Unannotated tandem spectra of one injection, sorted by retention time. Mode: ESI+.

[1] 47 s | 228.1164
mz | 158.1161 | 173.0464 | 177.9828 | 181.1040 | 193.9143 | 201.9875 | 211.9785 | 228.1198
Relative intensity | 116 | 90 | 81 | 89 | 59 | 66 | 103 | 999

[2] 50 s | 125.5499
mz | 84.9591 | 96.0295 | 99.0028
Relative intensity | 940 | 999 | 861

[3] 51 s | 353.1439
mz | 175.0307 | 183.9455 | 189.0427 | 190.0447 | 191.0591 | 207.0445 | 209.0667 | 219.0541 | 223.9073 | 237.0649 | 238.0754 | 255.0527 | 260.0774 | 263.0791 | 307.1067 | 307.1431 | 322.8875 | 353.1445
Relative intensity | 85 | 91 | 62 | 66 | 194 | 66 | 167 | 445 | 71 | 999 | 181 | 54 | 54 | 162 | 192 | 513 | 63 | 79

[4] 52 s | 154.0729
mz | 93.0685 | 135.9488 | 142.9807 | 154.0724
Relative intensity | 139 | 142 | 231 | 999

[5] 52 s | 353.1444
mz | 131.0007 | 171.0326 | 173.0484 | 191.0562 | 207.1013 | 209.0693 | 219.0539 | 237.0635 | 238.0650 | 239.0758 | 275.0971 | 305.0947 | 307.1046 | 307.1447 | 307.1853 | 308.1435 | 311.8539 | 326.0687
Relative intensity | 49 | 76 | 49 | 140 | 60 | 175 | 722 | 999 | 92 | 50 | 56 | 53 | 159 | 293 | 51 | 80 | 47 | 46

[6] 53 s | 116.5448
mz | 99.0451 | 105.8719 | 114.0424
Relative intensity | 999 | 243 | 647

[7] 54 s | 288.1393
mz | 123.0776 | 157.0827 | 159.1291 | 164.1004 | 198.1964 | 201.0323 | 210.8755 | 211.0710 | 213.1000 | 228.1161 | 230.1237 | 230.8913 | 231.0417 | 241.0306 | 259.0523 | 270.9481 | 288.1397
Relative intensity | 230 | 367 | 186 | 326 | 222 | 227 | 348 | 170 | 164 | 172 | 115 | 52 | 356 | 178 | 140 | 71 | 999

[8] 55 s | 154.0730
mz | 87.0262 | 105.0407 | 106.9875 | 112.0760 | 118.0953 | 123.0458 | 136.1033 | 144.0261 | 154.0738
Relative intensity | 57 | 97 | 92 | 82 | 149 | 71 | 78 | 70 | 999

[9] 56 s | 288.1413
mz | 95.0881 | 113.0702 | 148.0588 | 157.0847 | 164.9831 | 193.0349 | 215.0913 | 222.9247 | 223.1407 | 228.1248 | 241.0364 | 259.0449 | 262.0896 | 263.9581 | 269.1616 | 277.0128 | 288.1447
Relative intensity | 225 | 223 | 278 | 201 | 144 | 177 | 129 | 251 | 307 | 223 | 242 | 139 | 165 | 43 | 194 | 110 | 999

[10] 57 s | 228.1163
mz | 148.9873 | 150.0558 | 151.1506 | 183.1510 | 186.0772 | 228.1192
Relative intensity | 85 | 64 | 19 | 56 | 51 | 999

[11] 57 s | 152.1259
mz | 89.0621 | 117.0884 | 124.9999 | 135.0992 | 152.1256
Relative intensity | 129 | 785 | 120 | 999 | 55

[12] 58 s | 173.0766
mz | 84.9595 | 96.9950 | 114.0443 | 152.0639 | 154.0426 | 154.0722 | 173.0770
Relative intensity | 185 | 154 | 185 | 213 | 170 | 179 | 999

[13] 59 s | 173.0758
mz | 125.0498 | 134.0569 | 154.0544 | 154.0728 | 164.0607 | 173.0783
Relative intensity | 111 | 131 | 100 | 112 | 102 | 999

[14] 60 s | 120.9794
mz | 84.9604 | 85.0817 | 102.9702 | 109.0592 | 117.0361 | 120.9780
Relative intensity | 999 | 33 | 598 | 136 | 132 | 312

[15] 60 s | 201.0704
mz | 151.0772 | 170.1783 | 176.9853 | 182.9828 | 184.9666 | 191.0814 | 194.9856 | 196.9973 | 201.0713
Relative intensity | 55 | 33 | 138 | 361 | 81 | 52 | 63 | 66 | 999

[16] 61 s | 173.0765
mz | 114.0425 | 125.9959 | 150.0378 | 151.9891 | 154.0720 | 156.9781 | 173.0778
Relative intensity | 123 | 72 | 117 | 112 | 159 | 92 | 999

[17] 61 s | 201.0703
mz | 97.9873 | 117.0311 | 129.9973 | 166.9567 | 176.9826 | 201.0722
Relative intensity | 82 | 90 | 47 | 91 | 25 | 999

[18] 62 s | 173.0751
mz | 96.0368 | 135.0735 | 142.9855 | 145.0956 | 150.0175 | 153.9541 | 154.0738 | 154.9590 | 154.9821 | 155.1048 | 173.0771
Relative intensity | 158 | 66 | 153 | 168 | 125 | 111 | 182 | 165 | 121 | 86 | 999

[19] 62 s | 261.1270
mz | 187.7863 | 193.0818 | 210.0734 | 215.8736 | 219.0499 | 235.0465 | 237.0677 | 259.1136 | 259.1640 | 261.1305
Relative intensity | 88 | 98 | 69 | 28 | 114 | 108 | 110 | 30 | 53 | 999

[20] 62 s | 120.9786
mz | 84.9602 | 84.9995 | 99.9724 | 102.9737 | 120.9810
Relative intensity | 844 | 188 | 103 | 416 | 999

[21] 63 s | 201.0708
mz | 115.0290 | 159.9801 | 183.1348 | 183.1710 | 184.9727 | 185.9776 | 201.0731
Relative intensity | 129 | 122 | 88 | 81 | 221 | 85 | 999

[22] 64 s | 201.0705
mz | 158.9649 | 166.9586 | 183.9829 | 184.9683 | 196.9837 | 201.0714
Relative intensity | 86 | 94 | 114 | 200 | 101 | 999

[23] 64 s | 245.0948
mz | 147.1095 | 174.8867 | 200.0073 | 216.0219 | 216.9671 | 245.0978
Relative intensity | 73 | 76 | 77 | 144 | 172 | 999

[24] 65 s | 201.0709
mz | 166.9579 | 171.9559 | 177.9676 | 184.9710 | 185.9746 | 194.9939 | 196.9839
Relative intensity | 136 | 189 | 198 | 999 | 66 | 233 | 170

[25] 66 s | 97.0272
mz | 97.0082
Relative intensity | 999

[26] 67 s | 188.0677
mz | 84.9589 | 116.0678 | 146.0604 | 160.0771 | 162.0155 | 174.0407 | 180.0287 | 188.0697
Relative intensity | 346 | 224 | 350 | 408 | 426 | 206 | 249 | 999

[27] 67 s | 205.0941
mz | 114.0550 | 141.9542 | 143.0693 | 144.0019 | 146.0591 | 147.0656 | 170.0582 | 181.0151 | 185.9595 | 186.9665 | 188.0685 | 188.1296 | 189.0726 | 194.0311 | 205.0972
Relative intensity | 41 | 31 | 32 | 32 | 187 | 36 | 31 | 39 | 34 | 61 | 999 | 41 | 155 | 32 | 373

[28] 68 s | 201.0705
mz | 100.0823 | 158.9601 | 159.9705 | 164.9727 | 166.9538 | 169.9903 | 176.9822 | 182.9773 | 183.9661 | 184.9660
Relative intensity | 784 | 554 | 630 | 700 | 507 | 746 | 738 | 561 | 554 | 999

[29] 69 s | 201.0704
mz | 86.0363 | 128.0708 | 159.9693 | 163.1182 | 176.9720 | 177.9751 | 178.8782 | 179.8133 | 183.9671 | 201.0725
Relative intensity | 62 | 89 | 83 | 62 | 38 | 100 | 40 | 54 | 83 | 999

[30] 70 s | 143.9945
mz | 83.0350 | 84.9625 | 85.0289 | 125.9860 | 134.9881
Relative intensity | 685 | 990 | 726 | 388 | 999

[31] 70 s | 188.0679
mz | 125.9854 | 146.0605 | 146.9626 | 162.0063 | 188.0678
Relative intensity | 242 | 129 | 213 | 504 | 999

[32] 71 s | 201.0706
mz | 140.9552 | 154.0530 | 165.9705 | 182.9835 | 183.0912 | 184.9699
Relative intensity | 999 | 627 | 900 | 404 | 660 | 710

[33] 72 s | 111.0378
mz | 81.0399 | 88.0262 | 96.0093 | 97.0300 | 103.0086
Relative intensity | 167 | 502 | 497 | 999 | 683

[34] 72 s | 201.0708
mz | 156.9698 | 158.9733 | 167.1409 | 176.9823 | 177.9859 | 181.9817 | 183.1757 | 184.9728 | 194.9896 | 201.0707
Relative intensity | 27 | 87 | 109 | 56 | 99 | 90 | 66 | 152 | 74 | 999

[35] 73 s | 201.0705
mz | 116.9814 | 158.9592 | 174.9961 | 176.9757 | 181.9836 | 182.9807 | 184.9646 | 201.0724
Relative intensity | 125 | 214 | 179 | 151 | 393 | 460 | 184 | 999

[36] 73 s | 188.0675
mz | 118.0648 | 125.9917 | 143.9923 | 146.0590 | 152.9558 | 160.1646 | 170.0598 | 188.0682
Relative intensity | 186 | 237 | 147 | 155 | 323 | 48 | 159 | 999

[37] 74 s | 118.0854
mz | 118.0841 | 118.1123
Relative intensity | 999 | 139

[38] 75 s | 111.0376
mz | 79.0127 | 87.0029 | 88.0230 | 97.0309 | 99.0203
Relative intensity | 226 | 571 | 698 | 999 | 448

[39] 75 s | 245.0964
mz | 191.0533 | 200.9151 | 208.9655 | 209.0345 | 243.0933 | 245.0968
Relative intensity | 238 | 52 | 232 | 197 | 102 | 999

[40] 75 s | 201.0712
mz | 133.0182 | 143.0315 | 176.9670 | 178.9761 | 184.9695 | 201.0717
Relative intensity | 72 | 76 | 122 | 136 | 260 | 999

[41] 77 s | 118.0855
mz | 115.5489 | 118.0844
Relative intensity | 142 | 999

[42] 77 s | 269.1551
mz | 101.0629 | 151.0983 | 177.1123 | 192.9834 | 227.0363 | 233.1874 | 234.9538 | 234.9680 | 251.2396 | 252.9621 | 252.9903 | 266.2424
Relative intensity | 379 | 405 | 323 | 420 | 292 | 277 | 430 | 425 | 399 | 999 | 425 | 384

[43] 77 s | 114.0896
mz | 114.0930
Relative intensity | 999

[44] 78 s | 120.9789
mz | 84.9610 | 85.0089 | 88.0242 | 102.9693 | 120.9785
Relative intensity | 920 | 57 | 575 | 394 | 999

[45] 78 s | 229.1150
mz | 116.0662 | 183.1218 | 184.1095 | 211.1037 | 212.9588 | 229.1144
Relative intensity | 322 | 258 | 397 | 307 | 254 | 999

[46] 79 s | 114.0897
mz | 79.0189 | 97.0657 | 114.0898
Relative intensity | 147 | 98 | 999

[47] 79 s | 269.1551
mz | 97.0928 | 145.0799 | 163.0950 | 194.9104 | 199.7818 | 207.1237 | 216.9380 | 229.1213 | 231.9374 | 234.9532 | 247.0054 | 251.2153 | 251.9056 | 269.1585
Relative intensity | 294 | 201 | 243 | 280 | 31 | 190 | 328 | 243 | 323 | 309 | 181 | 144 | 221 | 999

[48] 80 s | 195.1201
mz | 131.0042 | 140.9564 | 158.0619 | 176.9791 | 178.0085 | 195.1213
Relative intensity | 278 | 470 | 55 | 999 | 348 | 864

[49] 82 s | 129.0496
mz | 105.0366 | 129.0525
Relative intensity | 322 | 999

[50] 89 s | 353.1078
mz | 175.0282 | 193.0366 | 207.0464 | 219.0508 | 237.0578 | 254.8807 | 263.0792 | 264.0778 | 303.0822 | 306.8900 | 307.1060 | 307.1553 | 308.1054 | 308.8614 | 308.9072 | 311.3558 | 322.9281 | 343.2061
Relative intensity | 148 | 153 | 73 | 274 | 164 | 80 | 525 | 62 | 60 | 80 | 999 | 73 | 271 | 93 | 64 | 67 | 81 | 79

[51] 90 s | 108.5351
mz | 89.9619 | 97.0311 | 98.5117
Relative intensity | 730 | 323 | 999

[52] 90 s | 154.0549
mz | 123.0381 | 125.0161 | 125.9589 | 144.0214 | 146.1148 | 154.0544
Relative intensity | 316 | 182 | 175 | 236 | 69 | 999

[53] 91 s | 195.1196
mz | 83.0188 | 89.0586 | 130.9277 | 149.0191 | 151.0967 | 158.9694 | 176.9341 | 176.9799 | 177.1035 | 177.9783 | 178.0456 | 195.1218
Relative intensity | 380 | 242 | 458 | 256 | 568 | 182 | 47 | 999 | 330 | 256 | 219 | 780

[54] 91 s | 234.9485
mz | 115.0101 | 137.0135 | 147.1010 | 180.0391 | 182.1248 | 191.0597 | 198.9306 | 207.0532 | 209.9459 | 216.0583 | 219.0328 | 234.9500
Relative intensity | 191 | 179 | 186 | 226 | 236 | 136 | 305 | 174 | 293 | 153 | 165 | 999

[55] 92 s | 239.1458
mz | 89.0588 | 133.0851 | 134.0882 | 157.0435 | 175.0866 | 177.1126 | 195.1200 | 210.0280 | 216.9329 | 219.9588 | 220.2162 | 222.1487 | 223.1137 | 239.1482
Relative intensity | 260 | 799 | 68 | 86 | 111 | 246 | 215 | 44 | 80 | 127 | 81 | 93 | 148 | 999

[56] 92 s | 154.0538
mz | 101.0249 | 124.9998 | 135.0096 | 154.0561
Relative intensity | 341 | 75 | 202 | 999

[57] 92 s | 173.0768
mz | 91.0572 | 115.9656 | 138.9916 | 154.9675 | 156.9591 | 173.0760
Relative intensity | 77 | 93 | 74 | 58 | 10 | 999

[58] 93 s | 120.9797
mz | 84.9591 | 88.0228 | 102.0153 | 102.9712 | 120.9814
Relative intensity | 999 | 92 | 122 | 718 | 808

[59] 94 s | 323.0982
mz | 150.9370 | 174.8930 | 189.0360 | 207.0517 | 221.0576 | 221.0939 | 233.0688 | 251.0802 | 277.0975 | 278.0916 | 294.1509 | 295.1084 | 296.1055 | 306.2504 | 323.0959
Relative intensity | 156 | 235 | 420 | 500 | 113 | 132 | 257 | 250 | 999 | 245 | 168 | 658 | 168 | 243 | 788

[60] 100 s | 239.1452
mz | 89.0591 | 115.8636 | 133.0860 | 151.0930 | 155.9966 | 177.1107 | 178.1150 | 195.0573 | 195.1170 | 209.9496 | 221.0082 | 223.1155 | 239.1486
Relative intensity | 432 | 32 | 419 | 104 | 52 | 145 | 51 | 61 | 69 | 70 | 55 | 45 | 999

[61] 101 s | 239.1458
mz | 89.0593 | 133.0856 | 134.0884 | 151.0914 | 152.0977 | 169.0612 | 175.0941 | 177.1103 | 178.1115 | 180.1484 | 192.0679 | 195.1202 | 214.9328 | 216.9640 | 217.9135 | 222.1419 | 233.1114 | 239.1491
Relative intensity | 546 | 397 | 39 | 41 | 93 | 62 | 51 | 182 | 37 | 35 | 38 | 38 | 54 | 57 | 55 | 58 | 53 | 999

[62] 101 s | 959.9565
mz | 335.9007 | 340.8255 | 507.5014 | 522.9120 | 592.6242 | 636.6268 | 691.9599 | 724.6680 | 801.2429 | 809.6509 | 826.9933 | 833.2831 | 846.6541 | 958.0024
Relative intensity | 775 | 775 | 672 | 458 | 625 | 121 | 215 | 999 | 121 | 308 | 812 | 616 | 467 | 513

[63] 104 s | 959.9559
mz | 436.3121 | 556.7834 | 566.9711 | 713.9521 | 779.6783 | 812.8521 | 828.0799 | 831.7853 | 888.5604 | 892.6062 | 920.6428 | 958.0204 | 959.9668
Relative intensity | 23 | 107 | 51 | 111 | 58 | 59 | 66 | 93 | 61 | 63 | 105 | 86 | 999

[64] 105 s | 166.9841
mz | 84.9519 | 84.9615 | 102.9734 | 120.9766 | 138.9740 | 139.0002 | 148.9672 | 162.0101 | 166.9849
Relative intensity | 122 | 176 | 279 | 47 | 204 | 333 | 219 | 307 | 999

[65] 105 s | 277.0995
mz | 136.0590 | 180.9184 | 198.9355 | 207.0472 | 216.9736 | 222.9885 | 230.9249 | 234.9482 | 247.9448 | 248.9007 | 252.9641 | 266.9567 | 267.9510 | 275.1082
Relative intensity | 941 | 595 | 490 | 538 | 538 | 605 | 999 | 644 | 519 | 557 | 211 | 663 | 384 | 845

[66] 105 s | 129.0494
mz | 92.9404 | 129.0512
Relative intensity | 336 | 999

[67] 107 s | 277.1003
mz | 82.0892 | 183.9063 | 212.9135 | 220.0465 | 233.0665 | 234.9533 | 237.0648 | 248.9484 | 251.0766 | 252.9662 | 257.2405 | 258.2536 | 259.9309 | 261.1285 | 266.9525 | 270.8953 | 275.1291
Relative intensity | 237 | 449 | 273 | 61 | 281 | 465 | 506 | 652 | 432 | 812 | 999 | 347 | 237 | 237 | 224 | 220 | 294

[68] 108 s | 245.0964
mz | 185.0853 | 198.0045 | 210.0373 | 211.0490 | 245.0956
Relative intensity | 113 | 128 | 104 | 99 | 999

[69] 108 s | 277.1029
mz | 166.0112 | 198.9249 | 205.8952 | 234.9456 | 234.9730 | 236.7541 | 243.9237 | 248.9406 | 251.0851 | 252.9617 | 258.9678 | 259.0320 | 275.2583 | 277.1023
Relative intensity | 42 | 141 | 74 | 118 | 125 | 39 | 243 | 153 | 162 | 589 | 174 | 306 | 111 | 999

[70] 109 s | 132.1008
mz | 86.0945 | 108.5159 | 113.9636 | 132.1000
Relative intensity | 615 | 189 | 225 | 999

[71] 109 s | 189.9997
mz | 143.9952 | 147.9904 | 162.0067 | 180.0186 | 189.9998
Relative intensity | 999 | 364 | 583 | 188 | 263

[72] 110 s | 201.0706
mz | 153.0222 | 159.9726 | 176.9751 | 184.9647 | 199.0614 | 201.0718
Relative intensity | 175 | 150 | 68 | 251 | 35 | 999

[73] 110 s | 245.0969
mz | 99.0444 | 177.1138 | 200.0674 | 223.1509 | 245.1001
Relative intensity | 130 | 73 | 65 | 93 | 999

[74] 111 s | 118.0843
mz | 118.0077 | 118.0863
Relative intensity | 156 | 999

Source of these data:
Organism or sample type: Homo sapiens
Acquired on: maXis
Extract: ethanol-water 1:1
Method: C18 reverse phase, ESI positive, maXis
Clinical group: healthy
Material: facial skin swab
Study: Shiseido skin samples
